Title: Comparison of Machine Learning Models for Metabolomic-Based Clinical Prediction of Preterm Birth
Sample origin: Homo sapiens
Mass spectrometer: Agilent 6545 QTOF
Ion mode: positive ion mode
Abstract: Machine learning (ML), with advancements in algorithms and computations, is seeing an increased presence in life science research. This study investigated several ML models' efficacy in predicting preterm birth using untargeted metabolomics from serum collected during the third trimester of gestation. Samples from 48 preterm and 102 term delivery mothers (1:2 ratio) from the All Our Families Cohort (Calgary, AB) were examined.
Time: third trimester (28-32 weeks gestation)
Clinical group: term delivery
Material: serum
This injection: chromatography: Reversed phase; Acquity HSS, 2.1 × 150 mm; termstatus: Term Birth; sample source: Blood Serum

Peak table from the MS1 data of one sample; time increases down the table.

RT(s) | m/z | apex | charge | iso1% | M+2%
84 | 131.929 | 5.6e2 | - | - | -
85 | 275.047 | 8.2e2 | - | - | -
85 | 247.049 | 5.0e2 | - | - | -
85 | 127.036 | 3.6e2 | - | - | -
85 | 203.971 | 3.6e2 | - | - | -
85 | 339.095 | 6.7e2 | - | - | -
85 | 118.028 | 5.1e2 | - | - | -
85 | 189.007 | 1.4e3 | - | - | -
85 | 72.937 | 1.3e3 | - | - | -
85 | 284.993 | 6.7e2 | - | - | -
86 | 75.010 | 1.7e3 | - | - | -
86 | 191.022 | 1.2e3 | - | - | -
86 | 143.001 | 4.0e2 | - | - | -
86 | 241.066 | 3.8e2 | - | - | -
86 | 109.023 | 3.5e2 | - | - | -
86 | 156.036 | 5.9e2 | - | - | -
86 | 114.025 | 4.3e2 | - | - | -
86 | 107.966 | 3.6e2 | - | - | -
86 | 200.000 | 3.5e2 | - | - | -
86 | 112.530 | 8.2e2 | - | - | -
86 | 206.995 | 6.0e2 | - | - | -
86 | 250.013 | 3.8e2 | - | - | -
87 | 94.504 | 1.4e3 | - | - | -
87 | 86.060 | 5.8e2 | - | - | -
87 | 136.048 | 3.4e2 | - | - | -
88 | 85.498 | 6.3e2 | - | - | -
88 | 129.958 | 5.3e2 | - | - | -
88 | 213.109 | 3.8e2 | - | - | -
88 | 170.012 | 3.7e2 | - | - | -
89 | 83.020 | 4.4e2 | - | - | -
89 | 90.948 | 1.5e3 | - | - | -
90 | 192.979 | 2.0e3 | - | - | -
90 | 106.943 | 4.4e2 | - | - | -
90 | 142.961 | 3.6e2 | - | - | -
90 | 269.054 | 1.3e3 | - | - | -
90 | 134.118 | 4.0e2 | - | - | -
90 | 98.059 | 3.9e2 | - | - | -
91 | 138.052 | 1.0e3 | - | - | -
91 | 87.019 | 5.8e2 | - | - | -
91 | 90.976 | 3.6e2 | - | - | -
91 | 144.102 | 3.4e2 | - | - | -
91 | 128.070 | 1.2e3 | - | - | -
91 | 109.075 | 7.2e2 | - | - | -
91 | 107.950 | 6.4e2 | - | - | -
92 | 77.513 | 5.7e2 | - | - | -
92 | 943.988 | 4.3e2 | - | - | -
92 | 191.972 | 8.3e2 | - | - | -
92 | 286.044 | 4.4e2 | - | - | -
93 | 96.960 | 3.6e2 | - | - | -
93 | 198.989 | 5.7e2 | - | - | -
93 | 139.963 | 4.2e2 | - | - | -
93 | 213.109 | 3.9e2 | - | - | -
93 | 182.985 | 1.3e3 | - | - | -
93 | 137.019 | 6.5e2 | - | - | -
94 | 158.154 | 6.1e2 | - | - | -
94 | 91.504 | 5.6e2 | - | - | -
94 | 163.018 | 3.6e2 | - | - | -
94 | 105.934 | 7.0e2 | - | - | -
95 | 202.180 | 1.2e3 | - | - | -
96 | 162.036 | 6.0e2 | - | - | -
96 | 198.148 | 6.0e2 | - | - | -
96 | 175.060 | 1.1e3 | - | - | -
97 | 144.065 | 3.4e2 | - | - | -
98 | 237.035 | 6.8e2 | - | - | -
98 | 141.072 | 3.7e2 | - | - | -
98 | 212.089 | 1.8e3 | - | - | -
98 | 189.006 | 5.7e2 | - | - | -
98 | 206.042 | 5.2e2 | - | - | -
98 | 251.020 | 3.7e2 | - | - | -
98 | 82.021 | 3.5e2 | - | - | -
98 | 172.096 | 1.4e3 | - | - | -
98 | 235.048 | 1.3e3 | - | - | -
98 | 253.067 | 4.8e2 | - | - | -
98 | 116.013 | 4.0e2 | - | - | -
99 | 92.518 | 5.4e2 | - | - | -
99 | 165.063 | 3.5e2 | - | - | -
99 | 184.060 | 5.9e2 | - | - | -
99 | 118.028 | 4.7e2 | - | - | -
99 | 129.066 | 4.5e2 | - | - | -
99 | 269.185 | 4.2e2 | - | - | -
100 | 293.147 | 7.0e2 | - | - | -
100 | 179.079 | 5.2e2 | - | - | -
100 | 166.048 | 3.5e2 | - | - | -
100 | 88.075 | 8.3e2 | - | - | -
100 | 215.089 | 4.2e2 | - | - | -
102 | 151.096 | 5.4e2 | - | - | -
102 | 102.001 | 3.5e2 | - | - | -
103 | 95.026 | 5.5e2 | - | - | -
104 | 175.083 | 4.6e2 | - | - | -
104 | 201.073 | 4.2e2 | - | - | -
104 | 197.078 | 3.5e2 | - | - | -
105 | 133.051 | 3.5e2 | - | - | -
105 | 242.138 | 6.2e2 | - | - | -
105 | 87.100 | 4.2e2 | - | - | -
105 | 85.498 | 3.9e2 | - | - | -
106 | 153.065 | 7.1e2 | - | - | -
106 | 255.084 | 8.7e2 | - | - | -
107 | 169.058 | 1.4e3 | - | - | -
107 | 155.012 | 4.0e2 | - | - | -
107 | 289.089 | 1.1e3 | - | - | -
107 | 88.509 | 8.6e2 | - | - | -
108 | 223.105 | 6.4e2 | - | - | -
108 | 259.078 | 5.5e2 | - | - | -
108 | 115.964 | 4.1e2 | - | - | -
109 | 210.074 | 6.2e2 | - | - | -
109 | 89.940 | 5.1e2 | - | - | -
109 | 196.094 | 6.4e2 | - | - | -
110 | 143.067 | 1.7e3 | - | - | -
110 | 187.057 | 6.4e2 | - | - | -
110 | 147.052 | 4.2e2 | - | - | -
110 | 193.997 | 1.2e3 | - | - | -
110 | 152.068 | 6.1e2 | - | - | -
110 | 69.515 | 4.2e2 | - | - | -
111 | 97.969 | 5.8e2 | - | - | -
111 | 220.100 | 9.8e2 | - | - | -
111 | 235.035 | 3.8e2 | - | - | -
112 | 273.094 | 5.8e2 | - | - | -
112 | 261.059 | 4.4e2 | - | - | -
112 | 215.089 | 4.4e2 | - | - | -
112 | 231.084 | 1.7e3 | - | - | -
112 | 239.077 | 1.2e3 | - | - | -
113 | 189.010 | 1.2e3 | - | - | -
113 | 235.048 | 8.2e2 | - | - | -
113 | 157.047 | 4.7e2 | - | - | -
113 | 185.040 | 3.7e2 | - | - | -
113 | 113.031 | 5.6e2 | - | - | -
113 | 159.529 | 3.5e2 | - | - | -
113 | 116.016 | 6.9e2 | - | - | -
113 | 118.028 | 5.4e2 | - | - | -
113 | 289.125 | 3.9e2 | - | - | -
113 | 184.028 | 3.4e2 | - | - | -
114 | 171.020 | 1.4e3 | - | - | -
114 | 90.091 | 6.1e2 | - | - | -
114 | 92.518 | 5.6e2 | - | - | -
114 | 321.140 | 3.9e2 | - | - | -
116 | 253.118 | 1.2e3 | - | - | -
116 | 181.058 | 6.6e2 | - | - | -
116 | 182.079 | 4.5e2 | - | - | -
116 | 116.070 | 3.6e2 | - | - | -
116 | 247.071 | 1.2e3 | - | - | -
116 | 204.123 | 8.3e2 | - | - | -
116 | 277.058 | 5.1e2 | - | - | -
116 | 124.990 | 4.9e2 | - | - | -
116 | 167.001 | 4.6e2 | - | - | -
116 | 217.038 | 3.5e2 | - | - | -
117 | 111.968 | 5.5e2 | - | - | -
117 | 143.001 | 3.5e2 | - | - | -
117 | 139.033 | 1.6e3 | - | - | -
117 | 100.075 | 6.8e2 | - | - | -
117 | 63.003 | 3.6e2 | - | - | -
117 | 231.016 | 7.3e2 | - | - | -
117 | 185.012 | 5.6e2 | - | - | -
117 | 166.039 | 4.4e2 | - | - | -
118 | 192.032 | 3.7e2 | - | - | -
119 | 183.063 | 7.0e2 | - | - | -
119 | 77.998 | 3.7e2 | - | - | -
120 | 201.073 | 3.8e2 | - | - | -
120 | 252.122 | 5.6e2 | - | - | -
120 | 90.976 | 5.1e2 | - | - | -
120 | 69.515 | 4.0e2 | - | - | -
121 | 110.058 | 1.3e3 | - | - | -
122 | 63.003 | 3.8e2 | - | - | -
123 | 199.058 | 2.0e3 | - | - | -
124 | 316.135 | 1.2e3 | - | - | -
124 | 144.048 | 9.6e2 | - | - | -
124 | 276.143 | 5.1e2 | - | - | -
124 | 215.089 | 4.5e2 | - | - | -
124 | 87.019 | 3.8e2 | - | - | -
126 | 162.091 | 1.2e3 | - | - | -
126 | 90.976 | 4.1e2 | - | - | -
126 | 158.002 | 4.2e2 | - | - | -
126 | 56.964 | 3.4e2 | - | - | -
127 | 227.052 | 5.6e2 | - | - | -
127 | 222.112 | 4.7e2 | - | - | -
127 | 172.076 | 6.0e2 | - | - | -
127 | 160.076 | 4.8e2 | - | - | -
127 | 127.073 | 8.5e2 | - | - | -
127 | 104.008 | 3.7e2 | - | - | -
127 | 142.976 | 3.7e2 | - | - | -
128 | 187.094 | 1.3e3 | - | - | -
130 | 191.079 | 1.3e3 | - | - | -
130 | 210.074 | 3.8e2 | - | - | -
131 | 101.060 | 5.2e2 | - | - | -
131 | 320.095 | 3.8e2 | - | - | -
131 | 132.053 | 4.2e2 | - | - | -
132 | 186.074 | 4.3e2 | - | - | -
133 | 155.001 | 7.4e2 | - | - | -
133 | 110.008 | 3.8e2 | - | - | -
133 | 99.044 | 5.5e2 | - | - | -
133 | 216.196 | 3.6e2 | - | - | -
134 | 98.518 | 8.1e2 | - | - | -
134 | 247.048 | 3.6e2 | - | - | -
134 | 124.028 | 5.8e2 | - | - | -
134 | 240.084 | 3.6e2 | - | - | -
134 | 157.047 | 1.4e3 | - | - | -
134 | 139.036 | 6.7e2 | - | - | -
135 | 173.042 | 1.2e3 | - | - | -
135 | 204.123 | 5.1e2 | - | - | -
135 | 228.969 | 4.8e2 | - | - | -
135 | 100.998 | 4.4e2 | - | - | -
136 | 247.128 | 5.2e2 | - | - | -
136 | 142.938 | 4.7e2 | - | - | -
136 | 171.063 | 1.3e3 | - | - | -
137 | 213.073 | 1.7e3 | - | - | -
137 | 305.085 | 8.9e2 | - | - | -
138 | 130.966 | 1.0e3 | - | - | -
138 | 164.920 | 6.2e2 | - | - | -
140 | 282.119 | 5.0e2 | - | - | -
140 | 319.135 | 4.2e2 | - | - | -
140 | 100.076 | 3.7e2 | - | - | -
141 | 78.997 | 1.1e3 | - | - | -
141 | 155.068 | 4.4e2 | - | - | -
142 | 239.138 | 5.2e2 | - | - | -
142 | 149.020 | 4.0e2 | - | - | -
143 | 367.148 | 3.8e2 | - | - | -
143 | 69.515 | 3.5e2 | - | - | -
143 | 164.032 | 8.9e2 | - | - | -
144 | 96.960 | 4.6e2 | - | - | -
144 | 169.047 | 9.0e2 | - | - | -
144 | 275.109 | 3.9e2 | - | - | -
144 | 229.104 | 3.6e2 | - | - | -
144 | 63.003 | 3.5e2 | - | - | -
144 | 279.100 | 3.4e2 | - | - | -
146 | 224.126 | 7.0e2 | - | - | -
146 | 130.086 | 1.8e3 | - | - | -
146 | 157.096 | 1.6e3 | - | - | -
146 | 161.018 | 1.2e3 | - | - | -
146 | 243.083 | 9.7e2 | - | - | -
146 | 111.091 | 9.3e2 | - | - | -
146 | 90.976 | 3.9e2 | - | - | -
146 | 215.089 | 3.9e2 | - | - | -
147 | 136.075 | 6.4e2 | - | - | -
147 | 144.102 | 3.4e2 | - | - | -
147 | 209.092 | 2.0e3 | - | - | -
147 | 185.079 | 8.3e2 | - | - | -
147 | 172.096 | 3.8e2 | - | - | -
147 | 163.034 | 1.0e3 | - | - | -
147 | 211.107 | 3.4e2 | - | - | -
148 | 201.073 | 1.2e3 | - | - | -
148 | 225.123 | 9.5e2 | - | - | -
148 | 192.065 | 5.2e2 | - | - | -
148 | 69.515 | 3.6e2 | - | - | -
148 | 203.147 | 3.9e2 | - | - | -
148 | 195.082 | 9.1e2 | - | - | -
148 | 152.068 | 7.2e2 | - | - | -
149 | 227.186 | 6.2e2 | - | - | -
149 | 168.063 | 5.4e2 | - | - | -
149 | 188.097 | 4.5e2 | - | - | -
149 | 112.990 | 3.5e2 | - | - | -
150 | 104.008 | 3.6e2 | - | - | -
150 | 137.020 | 3.5e2 | - | - | -
151 | 283.165 | 4.3e2 | - | - | -
152 | 188.068 | 1.9e3 | 1 | 22 | -
152 | 91.054 | 1.5e3 | - | - | -
152 | 95.049 | 1.8e3 | - | - | -
152 | 77.039 | 1.1e3 | - | - | -
152 | 93.070 | 8.6e2 | - | - | -
152 | 210.050 | 1.6e3 | - | - | -
152 | 105.069 | 6.4e2 | - | - | -
152 | 118.065 | 4.2e2 | - | - | -
153 | 102.046 | 6.1e2 | - | - | -
153 | 310.127 | 4.8e2 | - | - | -
153 | 119.073 | 4.3e2 | - | - | -
153 | 296.079 | 4.1e2 | - | - | -
153 | 250.038 | 7.2e2 | - | - | -
153 | 175.108 | 6.3e2 | - | - | -
153 | 273.094 | 3.6e2 | - | - | -
154 | 328.138 | 1.2e3 | - | - | -
155 | 110.008 | 4.1e2 | - | - | -
156 | 229.068 | 6.8e2 | - | - | -
156 | 195.061 | 4.5e2 | - | - | -
156 | 206.034 | 4.3e2 | - | - | -
156 | 190.047 | 3.5e2 | - | - | -
156 | 118.046 | 2.0e3 | - | - | -
156 | 87.080 | 1.8e3 | - | - | -
156 | 227.088 | 1.6e3 | - | - | -
156 | 113.049 | 1.3e3 | - | - | -
156 | 124.064 | 9.8e2 | - | - | -
156 | 127.073 | 7.7e2 | - | - | -
156 | 69.069 | 4.3e2 | - | - | -
156 | 167.067 | 3.4e2 | - | - | -
156 | 83.530 | 4.5e2 | - | - | -
156 | 105.090 | 3.7e2 | - | - | -
157 | 205.015 | 6.0e2 | - | - | -
157 | 281.090 | 3.4e2 | - | - | -
158 | 261.059 | 8.7e2 | - | - | -
158 | 91.006 | 4.3e2 | - | - | -
158 | 239.077 | 5.1e2 | - | - | -
158 | 184.028 | 5.0e2 | - | - | -
159 | 199.058 | 1.6e3 | - | - | -
159 | 99.044 | 4.4e2 | - | - | -
159 | 90.028 | 8.6e2 | - | - | -
159 | 224.089 | 4.6e2 | - | - | -
159 | 69.515 | 3.8e2 | - | - | -
159 | 155.068 | 7.4e2 | - | - | -
160 | 203.053 | 2.1e3 | - | - | -
160 | 158.118 | 5.9e2 | - | - | -
160 | 173.080 | 4.7e2 | - | - | -
160 | 169.047 | 6.7e2 | - | - | -
160 | 187.057 | 5.9e2 | - | - | -
161 | 285.177 | 7.6e2 | - | - | -
161 | 133.105 | 6.4e2 | - | - | -
161 | 204.123 | 8.0e2 | - | - | -
161 | 63.003 | 3.7e2 | - | - | -
161 | 100.998 | 4.3e2 | - | - | -
162 | 326.243 | 3.4e2 | - | - | -
162 | 90.091 | 1.3e3 | - | - | -
162 | 114.091 | 6.3e2 | - | - | -
162 | 134.117 | 3.6e2 | - | - | -
162 | 125.071 | 8.0e2 | - | - | -
162 | 94.504 | 4.2e2 | - | - | -
163 | 106.041 | 3.9e2 | - | - | -
163 | 319.135 | 4.9e2 | - | - | -
163 | 190.143 | 4.2e2 | - | - | -
163 | 131.049 | 3.4e2 | - | - | -
163 | 63.003 | 4.2e2 | - | - | -
164 | 169.084 | 3.5e2 | - | - | -
164 | 158.002 | 4.3e2 | - | - | -
164 | 110.008 | 4.3e2 | - | - | -
164 | 222.073 | 5.3e2 | - | - | -
165 | 181.084 | 5.2e2 | - | - | -
165 | 186.074 | 5.8e2 | - | - | -
165 | 217.104 | 4.1e2 | - | - | -
166 | 80.993 | 7.1e2 | - | - | -
166 | 187.094 | 5.7e2 | - | - | -
166 | 139.075 | 3.6e2 | - | - | -
167 | 261.121 | 6.7e2 | - | - | -
167 | 205.044 | 2.1e3 | - | - | -
167 | 125.060 | 7.4e2 | - | - | -
167 | 194.118 | 4.6e2 | - | - | -
167 | 195.063 | 4.1e2 | - | - | -
168 | 120.531 | 1.1e3 | - | - | -
168 | 334.173 | 8.9e2 | - | - | -
168 | 88.952 | 3.9e2 | - | - | -
169 | 307.162 | 7.0e2 | - | - | -
169 | 164.068 | 6.3e2 | - | - | -
169 | 299.159 | 5.7e2 | - | - | -
169 | 320.157 | 6.5e2 | - | - | -
169 | 185.042 | 5.0e2 | - | - | -
170 | 240.122 | 6.1e2 | - | - | -
170 | 144.102 | 4.6e2 | - | - | -
170 | 156.138 | 3.8e2 | - | - | -
170 | 224.126 | 1.3e3 | - | - | -
170 | 321.141 | 1.2e3 | - | - | -
170 | 216.123 | 4.1e2 | - | - | -
170 | 225.084 | 4.0e2 | - | - | -
170 | 240.084 | 3.8e2 | - | - | -
170 | 91.006 | 3.8e2 | - | - | -
171 | 97.007 | 7.3e2 | - | - | -
171 | 69.515 | 4.0e2 | - | - | -
171 | 185.078 | 1.2e3 | - | - | -
171 | 182.079 | 4.3e2 | - | - | -
172 | 147.052 | 8.6e2 | - | - | -
172 | 245.099 | 8.2e2 | - | - | -
172 | 224.090 | 5.9e2 | - | - | -
172 | 104.008 | 3.5e2 | - | - | -
172 | 171.063 | 1.5e3 | - | - | -
173 | 123.092 | 1.1e3 | - | - | -
173 | 197.078 | 3.6e2 | - | - | -
173 | 215.089 | 5.3e2 | - | - | -
174 | 167.067 | 1.4e3 | - | - | -
174 | 257.149 | 4.8e2 | - | - | -
174 | 289.125 | 4.7e2 | - | - | -
174 | 70.512 | 4.1e2 | - | - | -
174 | 129.958 | 3.8e2 | - | - | -
174 | 155.087 | 5.8e2 | - | - | -
174 | 108.988 | 3.6e2 | - | - | -
174 | 191.092 | 1.7e3 | - | - | -
174 | 212.128 | 8.2e2 | - | - | -
175 | 112.990 | 4.2e2 | - | - | -
175 | 63.003 | 3.7e2 | - | - | -
175 | 200.071 | 1.4e3 | - | - | -
175 | 319.136 | 8.6e2 | - | - | -
175 | 178.122 | 5.2e2 | - | - | -
175 | 302.147 | 7.6e2 | - | - | -
176 | 218.137 | 4.0e2 | - | - | -
176 | 198.074 | 3.9e2 | - | - | -
176 | 102.091 | 1.8e3 | - | - | -
177 | 243.083 | 1.1e3 | - | - | -
177 | 259.074 | 5.5e2 | - | - | -
177 | 194.079 | 3.7e2 | - | - | -
177 | 199.094 | 9.1e2 | - | - | -
177 | 209.078 | 7.7e2 | - | - | -
177 | 107.541 | 6.1e2 | - | - | -
177 | 164.068 | 1.1e3 | - | - | -
177 | 279.074 | 8.9e2 | - | - | -
178 | 219.053 | 9.8e2 | - | - | -
178 | 155.068 | 9.5e2 | - | - | -
178 | 117.039 | 8.9e2 | - | - | -
178 | 99.003 | 8.9e2 | - | - | -
178 | 239.138 | 1.7e3 | - | - | -
178 | 116.070 | 1.2e3 | - | - | -
178 | 268.115 | 3.7e2 | - | - | -
179 | 128.951 | 1.2e3 | - | - | -
179 | 181.047 | 6.4e2 | - | - | -
179 | 122.096 | 5.7e2 | - | - | -
179 | 102.970 | 1.2e3 | - | - | -
179 | 242.100 | 9.8e2 | - | - | -
179 | 220.117 | 5.9e2 | - | - | -
179 | 223.094 | 5.1e2 | - | - | -
